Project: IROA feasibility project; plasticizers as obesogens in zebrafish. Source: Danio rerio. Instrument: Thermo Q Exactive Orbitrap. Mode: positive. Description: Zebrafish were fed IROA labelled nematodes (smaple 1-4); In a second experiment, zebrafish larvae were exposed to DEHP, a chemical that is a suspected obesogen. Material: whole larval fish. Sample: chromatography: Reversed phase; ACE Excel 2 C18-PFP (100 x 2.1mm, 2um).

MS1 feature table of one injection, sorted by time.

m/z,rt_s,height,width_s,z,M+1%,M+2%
136.543,228,6.2e4,5,-,-,-
137.987,234,1.2e5,313,-,-,-
114.971,237,4.8e4,210,-,-,-
139.087,240,6.6e4,6,-,-,-
129.020,241,5.4e4,271,-,-,-
204.134,241,3.0e5,6,1,9,-
145.000,241,5.0e4,283,-,-,-
99.044,249,9.2e4,6,1,8,-
139.037,249,6.8e4,5,-,-,-
97.008,249,4.8e4,184,-,-,-
151.096,251,1.2e5,6,-,-,-
173.078,252,3.1e5,6,1,7,-
79.520,253,8.9e4,75,-,-,-
141.978,253,1.2e5,302,-,-,-
90.976,256,1.1e5,21,-,-,-
81.014,257,5.3e4,63,-,-,-
106.992,266,5.6e4,228,-,-,-
88.076,268,1.0e5,17,-,-,-
81.014,277,4.8e4,23,-,-,-
90.976,280,1.0e5,5,-,-,-
125.002,281,6.2e4,183,-,-,-
162.007,289,1.1e5,194,-,-,-
102.034,290,3.5e5,27,-,-,-
79.520,293,8.0e4,25,-,-,-
100.112,296,5.2e4,8,-,-,-
190.002,297,5.5e4,183,-,-,-
116.966,297,1.6e5,228,-,-,-
167.977,297,1.0e5,302,-,-,-
90.020,298,7.9e4,253,-,-,-
88.076,299,1.0e5,31,-,-,-
90.976,299,1.0e5,6,-,-,-
126.998,302,5.2e4,209,-,-,-
90.976,302,1.0e5,9,-,-,-
161.969,302,9.4e4,281,-,-,-
92.522,306,1.2e5,13,-,-,-
258.075,306,8.5e4,8,2,23,-
166.986,306,7.4e4,172,-,-,-
88.076,309,9.9e4,18,-,-,-
120.981,313,1.7e5,184,-,-,-
105.003,315,5.7e4,186,-,-,-
90.976,315,1.0e5,11,-,-,-
99.003,317,7.9e4,217,-,-,-
148.976,317,3.1e5,241,-,-,-
276.070,318,2.7e5,7,1,12,-
164.531,318,3.8e5,7,2,11,-
167.034,318,2.2e5,7,2,15,-
236.077,318,2.4e5,7,-,-,-
338.041,318,7.9e4,7,1,15,-
175.020,318,6.1e4,8,2,19,-
155.526,319,1.2e5,7,2,13,-
92.522,319,1.3e5,10,-,-,-
88.525,319,1.1e5,292,-,-,-
79.520,319,9.6e4,19,-,-,-
200.972,322,6.8e4,258,-,-,-
138.986,322,9.8e4,306,-,-,-
90.976,326,1.0e5,6,-,-,-
88.076,332,9.9e4,8,-,-,-
107.033,333,4.6e4,157,-,-,-
186.980,334,9.4e4,330,-,-,-
82.537,335,8.3e4,2,-,-,-
147.112,337,4.9e4,8,-,-,-
82.537,337,1.1e5,2,-,-,-
126.027,340,5.5e4,158,-,-,-
184.986,341,2.3e5,334,-,-,-
150.014,342,1.4e5,327,1,4,-
90.976,342,1.1e5,29,-,-,-
79.520,343,9.9e4,41,-,-,-
88.521,347,6.1e4,65,-,-,-
83.022,347,2.7e5,4,-,-,-
151.035,347,1.7e5,79,1,13,15
134.045,352,1.4e5,44,-,-,-
83.022,352,2.3e5,2,-,-,-
211.002,353,6.9e4,41,-,-,-
83.022,354,2.0e5,2,-,-,-
220.116,354,6.4e4,4,1,17,16
228.133,355,1.4e5,4,-,-,-
311.122,355,5.9e4,3,1,20,-
90.502,356,4.9e4,21,-,-,-
90.503,357,5.4e4,20,-,-,-
176.091,357,5.3e4,3,2,27,-
116.070,357,1.9e5,4,1,5,-
244.129,357,1.2e5,3,-,-,-
236.110,357,6.0e4,3,1,17,-
180.099,357,1.1e5,3,-,-,-
83.037,357,6.0e4,15,-,-,-
224.127,359,5.0e4,16,1,15,-
83.536,361,7.7e4,17,-,-,-
189.123,361,5.1e4,3,-,-,-
209.054,362,1.8e5,3,-,-,-
153.019,362,6.3e4,3,-,-,-
90.548,362,5.7e4,27,-,-,-
202.179,362,2.1e5,2,1,13,-
210.062,362,1.0e5,3,-,-,-
115.039,363,4.7e4,6,-,-,-
90.504,363,5.4e4,2,-,-,-
157.083,365,1.3e5,4,1,7,-
292.073,365,1.6e5,3,-,-,-
174.534,365,1.5e5,3,2,17,-
133.049,365,6.6e4,3,-,-,-
154.021,365,6.0e4,3,-,-,-
